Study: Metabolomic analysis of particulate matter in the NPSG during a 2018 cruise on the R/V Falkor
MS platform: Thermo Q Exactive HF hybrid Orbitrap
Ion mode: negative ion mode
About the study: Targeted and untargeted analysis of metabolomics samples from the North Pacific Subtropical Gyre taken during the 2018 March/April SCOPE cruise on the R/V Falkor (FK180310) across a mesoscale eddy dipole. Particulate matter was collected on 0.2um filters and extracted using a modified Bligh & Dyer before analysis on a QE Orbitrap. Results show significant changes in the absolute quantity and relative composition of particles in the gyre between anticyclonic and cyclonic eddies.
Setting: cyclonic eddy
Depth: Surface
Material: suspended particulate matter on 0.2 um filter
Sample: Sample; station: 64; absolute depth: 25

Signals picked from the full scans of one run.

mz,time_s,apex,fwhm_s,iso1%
405.213,109,1.1e5,13,-
213.113,109,1.0e5,11,-
114.935,110,3.7e5,5,-
129.091,111,4.0e5,15,-
155.070,111,2.0e5,26,-
329.161,111,8.5e4,14,-
146.024,111,7.0e4,6,-
60.869,112,4.8e5,4,-
139.075,112,1.4e5,21,-
157.015,112,1.1e5,18,-
97.039,112,9.2e4,24,-
120.056,113,6.7e5,5,-
130.040,113,6.7e5,5,-
157.051,113,6.3e5,4,-
118.040,113,6.2e5,7,-
131.035,113,5.6e5,7,-
121.051,113,5.3e5,4,-
123.055,113,4.6e5,5,-
159.066,113,4.5e5,28,-
133.051,113,4.0e5,5,-
147.066,113,2.9e5,7,-
198.078,113,2.2e5,4,-
153.091,113,1.6e5,11,-
336.328,113,1.2e5,26,-
247.119,113,1.2e5,7,-
205.159,113,9.3e4,14,-
283.119,113,8.2e4,11,-
299.113,114,8.5e4,6,-
185.118,115,1.4e5,17,-
61.009,115,1.3e5,9,-
207.012,116,2.9e5,5,-
257.140,116,1.5e5,30,-
301.166,116,1.2e5,8,-
228.160,116,1.1e5,5,-
117.091,117,1.4e5,41,-
160.911,118,4.0e5,7,-
171.102,118,3.7e5,23,-
176.843,118,3.7e5,6,-
158.911,118,2.7e5,8,-
178.843,118,2.7e5,6,-
180.839,118,2.2e5,6,-
77.968,118,1.1e5,9,-
215.092,119,5.1e5,78,-
199.097,119,1.6e5,36,-
278.133,119,1.5e5,13,-
225.113,119,1.4e5,30,-
119.034,119,1.3e5,54,-
151.039,119,1.1e5,16,-
210.059,119,1.1e5,7,-
277.166,119,8.1e4,10,-
171.067,120,3.4e5,5,-
61.004,120,1.8e5,20,-
154.086,120,1.2e5,7,-
61.017,120,5.1e5,3,-
185.081,120,4.4e5,16,-
124.998,120,1.3e5,16,-
100.039,120,1.2e5,12,-
285.135,120,9.9e4,7,-
213.113,120,9.2e4,4,-
241.108,122,2.1e5,11,-
227.092,122,1.7e5,20,-
60.974,122,1.6e5,23,-
83.049,122,1.5e5,52,-
189.113,122,1.0e5,26,-
202.952,122,9.4e4,7,-
227.201,122,9.3e4,10,-
166.050,122,9.3e4,13,-
167.071,122,8.9e4,7,-
214.080,122,8.3e4,20,-
289.129,122,6.5e5,47,-
114.935,122,4.5e5,14,-
243.124,122,4.3e5,27,-
187.097,122,3.1e5,25,-
219.124,122,3.0e5,8,-
275.114,122,2.5e5,16,-
303.145,122,1.9e5,11,-
305.124,122,1.5e5,21,-
301.166,122,1.5e5,16,-
243.087,122,1.4e5,28,-
261.135,122,1.4e5,7,-
301.130,122,1.1e5,10,-
127.075,122,9.8e4,10,-
203.092,123,5.1e5,14,-
201.076,123,4.1e5,5,-
245.103,123,3.1e5,14,-
237.124,123,3.1e5,14,-
291.145,123,2.9e5,20,-
217.108,123,2.7e5,63,-
136.076,123,2.3e5,12,-
157.086,123,2.3e5,7,-
275.150,123,1.7e5,18,-
180.033,123,1.6e5,7,-
169.086,123,1.6e5,26,-
363.166,123,1.3e5,8,-
199.061,123,9.7e4,5,-
405.214,123,8.1e4,12,-
229.108,124,1.8e5,76,-
131.070,124,1.5e5,7,-
125.060,124,1.5e5,22,-
150.055,124,1.5e5,29,-
111.019,124,1.4e5,12,-
161.081,125,6.6e5,125,-
97.065,125,3.6e5,49,-
121.051,125,3.5e5,19,-
146.071,125,1.9e5,15,-
156.942,125,1.3e5,14,-
235.082,125,1.2e5,36,-
559.815,126,1.4e5,17,-
205.108,126,1.4e5,10,-
182.931,126,1.2e5,13,-
560.876,126,1.1e5,15,-
227.344,127,2.0e5,33,-
61.009,127,1.8e5,14,-
293.161,127,1.0e5,6,-
68.013,128,6.5e5,5,-
82.029,128,5.9e5,6,-
92.024,128,5.3e5,6,-
82.040,128,5.2e5,8,-
148.051,128,4.3e5,7,-
186.078,128,2.5e5,10,-
122.035,128,2.4e5,18,-
95.024,128,2.3e5,9,-
113.060,128,2.2e5,15,-
99.019,128,2.1e5,7,-
93.008,128,2.0e5,11,-
101.034,128,1.4e5,36,-
247.082,128,1.3e5,18,-
103.039,128,1.2e5,106,-
213.089,128,7.4e4,6,-
74.993,129,2.6e5,31,-
227.129,129,2.1e5,145,-
213.073,129,1.3e5,15,-
287.114,129,1.2e5,34,-
210.059,129,9.8e4,8,-
114.935,130,3.8e5,10,-
60.974,130,1.5e5,9,-
137.035,130,1.2e5,8,-
108.019,130,1.0e5,6,-
162.066,131,2.1e5,11,-
198.078,131,1.6e5,13,-
157.015,131,1.5e5,41,-
96.056,131,1.4e5,8,-
60.957,132,2.3e5,10,-
128.034,132,1.4e5,11,-
60.870,133,5.6e5,8,-
60.968,133,1.6e5,6,-
117.055,133,1.5e5,24,-
331.140,133,1.1e5,20,-
165.018,133,1.1e5,9,-
101.060,134,2.8e5,38,-
180.033,134,1.3e5,5,-
166.050,134,1.1e5,15,-
129.055,135,5.1e5,132,-
665.779,135,1.2e5,8,-
200.173,135,1.2e5,16,-
60.016,135,1.1e5,6,-
205.071,135,6.0e5,51,-
127.039,135,3.3e5,88,-
235.119,135,2.9e5,28,-
180.957,135,2.1e5,30,-
329.161,135,1.1e5,9,-
243.160,135,1.1e5,9,-
151.039,135,9.7e4,12,-
173.045,137,4.9e5,218,-
60.957,137,2.4e5,18,-
60.974,137,2.0e5,15,-
90.970,137,1.7e5,34,-
217.072,137,1.3e5,49,-
61.004,137,2.1e5,5,-
124.998,137,1.4e5,19,-
213.073,137,1.1e5,11,-
331.176,137,9.2e4,9,-
154.946,138,1.2e5,37,-
138.019,138,1.1e5,11,-
117.091,138,1.0e5,9,-
261.135,138,9.9e4,19,-
227.092,138,9.4e4,9,-
92.020,138,8.5e4,7,-
114.935,139,3.8e5,4,-
74.990,139,1.6e5,8,-
247.119,140,1.8e5,43,-
209.045,140,1.5e5,21,-
120.056,141,5.7e5,4,-
92.024,141,4.7e5,4,-
68.013,141,4.7e5,6,-
82.029,141,4.3e5,6,-
150.066,141,4.0e5,6,-
65.997,141,3.9e5,11,-
81.045,141,3.9e5,6,-
148.051,141,3.8e5,6,-
122.035,141,3.3e5,5,-
118.040,141,3.1e5,7,-
110.035,141,3.1e5,6,-
111.055,141,3.0e5,5,-
136.051,141,3.0e5,13,-
133.051,141,2.7e5,6,-
124.051,141,2.5e5,5,-
147.066,141,2.1e5,6,-
227.345,141,1.8e5,6,-
125.035,141,1.7e5,16,-
89.023,141,1.1e5,36,-
345.156,141,1.0e5,10,-
128.034,141,9.7e4,7,-
227.201,141,9.7e4,8,-
105.045,142,3.9e5,10,-
61.027,142,2.3e5,6,-
263.114,143,1.4e5,27,-
84.008,143,1.4e5,84,-
165.018,143,1.3e5,13,-
312.902,144,1.0e5,12,-
125.060,144,9.4e4,11,-
167.070,144,8.6e4,8,-
299.150,146,9.2e4,8,-
83.049,147,1.5e5,13,-
235.082,147,1.3e5,10,-
121.028,148,3.0e5,25,-
61.009,148,1.5e5,25,-
138.940,148,1.2e5,23,-
373.187,148,8.8e4,5,-
61.001,149,6.7e5,9,-
78.918,149,1.4e5,38,-
168.004,150,1.7e5,28,-
60.974,150,1.8e5,32,-
231.123,150,8.1e4,6,-
449.240,152,9.3e4,11,-
312.914,152,1.3e5,23,-
311.169,152,1.3e5,5,-
350.870,153,1.5e5,10,-
405.213,153,9.8e4,8,-
214.081,153,8.9e4,7,-
60.979,154,1.4e5,7,-
331.177,154,1.2e5,14,-
285.135,154,9.0e4,12,-
247.082,155,1.0e5,12,-
389.182,155,9.6e4,7,-
824.726,156,1.7e5,55,-
261.135,156,1.2e5,18,-
157.086,156,1.0e5,15,-
132.056,157,7.0e5,4,-
145.051,157,6.5e5,5,-
114.935,157,5.2e5,22,-
82.040,157,4.8e5,4,-
82.029,157,4.4e5,9,-
92.024,157,4.3e5,8,-
136.051,157,2.7e5,14,-
186.078,157,2.4e5,12,-
110.035,157,2.4e5,8,-
111.019,157,1.7e5,7,-
100.039,157,1.1e5,12,-
336.328,158,1.9e5,33,-
99.019,158,1.5e5,8,-
162.066,158,1.3e5,11,-
560.876,159,1.5e5,28,-
299.150,159,1.4e5,15,-
311.169,159,1.3e5,13,-
153.091,159,1.2e5,7,-
227.340,160,2.1e5,21,-
546.825,160,9.9e4,17,-
60.869,161,5.7e5,11,-
217.072,161,9.3e4,6,-
61.017,162,3.9e5,10,-
263.114,162,1.2e5,13,-
125.035,163,1.7e5,31,-
315.145,163,1.6e5,28,-
117.091,163,1.3e5,22,-
96.056,163,1.1e5,10,-
128.034,163,1.1e5,15,-
200.173,163,1.0e5,9,-
124.990,165,3.2e5,18,-
61.027,166,3.0e5,38,-
157.015,166,1.2e5,10,-
665.781,166,9.9e4,5,-
61.009,167,1.7e5,21,-
103.039,167,1.3e5,22,-
227.201,167,1.2e5,18,-
146.024,168,1.1e5,8,-
60.869,169,4.0e5,8,-
130.063,169,1.2e5,13,-
416.842,169,1.1e5,9,-
214.080,169,9.6e4,12,-
186.113,170,9.1e4,12,-
301.166,171,1.1e5,19,-
60.957,172,1.9e5,6,-
247.119,172,1.1e5,10,-
217.072,172,9.5e4,11,-
60.947,173,2.7e5,28,-
61.017,173,1.9e5,7,-
227.092,173,1.2e5,23,-
331.140,173,1.1e5,19,-
158.008,173,8.0e4,11,-
350.870,175,1.5e5,17,-
189.113,175,1.1e5,10,-
146.071,175,8.7e4,6,-
153.055,175,7.1e4,8,-
60.957,176,2.9e5,48,-
61.003,176,2.1e5,8,-
124.998,176,1.1e5,21,-
183.066,176,1.0e5,7,-
299.114,176,8.8e4,8,-
96.959,177,2.4e5,21,-
128.034,177,1.3e5,12,-
214.081,177,9.6e4,10,-
246.930,177,9.5e4,6,-
96.008,177,9.4e4,14,-
78.918,178,1.4e5,29,-
147.066,178,1.3e5,17,-
249.098,178,1.2e5,8,-
285.135,178,1.1e5,12,-
205.159,178,1.1e5,8,-
171.067,179,3.4e5,10,-
123.901,179,2.0e5,11,-
144.056,179,1.9e5,10,-
275.150,179,1.6e5,8,-
199.134,179,1.2e5,43,-
329.161,179,1.2e5,16,-
339.904,180,5.4e5,22,-
116.933,180,3.7e5,25,-
101.023,180,1.4e5,60,-
153.091,180,9.3e4,27,-
84.008,181,1.2e5,27,-
416.842,181,8.9e4,9,-
157.015,182,1.3e5,8,-
200.173,182,1.2e5,20,-
225.113,182,1.1e5,8,-
191.092,182,1.1e5,8,-
74.024,182,1.1e5,7,-
82.029,183,3.4e5,13,-
61.017,183,3.3e5,5,-
61.003,183,2.2e5,14,-
60.979,183,1.3e5,7,-
311.169,183,1.2e5,9,-
93.045,184,2.0e5,23,-
560.876,184,1.8e5,28,-
546.825,184,1.5e5,76,-
287.114,184,1.4e5,50,-
331.140,184,1.0e5,8,-
65.013,185,5.4e5,4,-
92.024,185,4.8e5,6,-
126.904,185,3.3e5,14,-
122.035,185,1.7e5,9,-
99.019,185,1.6e5,13,-
345.155,185,1.2e5,14,-
198.078,185,1.2e5,18,-
116.958,185,1.2e5,22,-
97.040,185,1.0e5,7,-
93.008,185,8.4e4,6,-
256.236,186,3.0e5,25,-
151.039,186,9.4e4,10,-
60.974,188,2.1e5,19,-
117.055,188,1.4e5,21,-
373.187,188,1.3e5,28,-
227.201,188,1.2e5,4,-
199.061,188,8.5e4,10,-
247.139,189,1.4e5,17,-
137.035,190,4.0e5,21,-
246.930,190,1.1e5,24,-
350.870,190,1.1e5,12,-
243.087,191,1.2e5,58,-
134.035,192,3.0e5,6,-
275.150,192,1.5e5,9,-
121.040,192,1.0e5,17,-
102.055,192,9.7e4,7,-
95.024,193,2.3e5,18,-
227.339,193,1.8e5,6,-
162.066,193,1.7e5,33,-
169.069,193,1.6e5,14,-
407.192,193,8.3e4,6,-
293.176,194,1.8e5,212,-
215.074,194,1.1e5,6,-
213.113,194,1.1e5,8,-
169.086,194,1.1e5,10,-
299.114,194,9.2e4,8,-
99.044,195,3.1e5,132,-
61.027,195,2.8e5,35,-
261.097,195,2.0e5,27,-
331.140,195,1.5e5,9,-
146.024,195,1.2e5,15,-
115.025,196,6.7e5,4,-
60.957,196,2.6e5,8,-
61.036,196,2.3e5,135,-
128.034,196,9.8e4,17,-
61.009,197,1.8e5,31,-
235.082,198,1.1e5,11,-
154.946,198,1.1e5,18,-
287.114,198,1.4e5,28,-
89.023,198,1.2e5,15,-
61.017,199,3.4e5,18,-
157.015,199,1.0e5,7,-
303.145,200,1.6e5,70,-
61.004,200,1.3e5,7,-
120.056,201,4.5e5,22,-
136.051,201,3.6e5,21,-
122.035,201,2.0e5,15,-
147.067,201,1.9e5,17,-
100.039,201,1.4e5,19,-
60.870,202,5.1e5,14,-
148.923,202,3.5e5,14,-
194.076,202,3.2e5,21,-
60.967,202,2.8e5,6,-
133.051,202,2.0e5,18,-
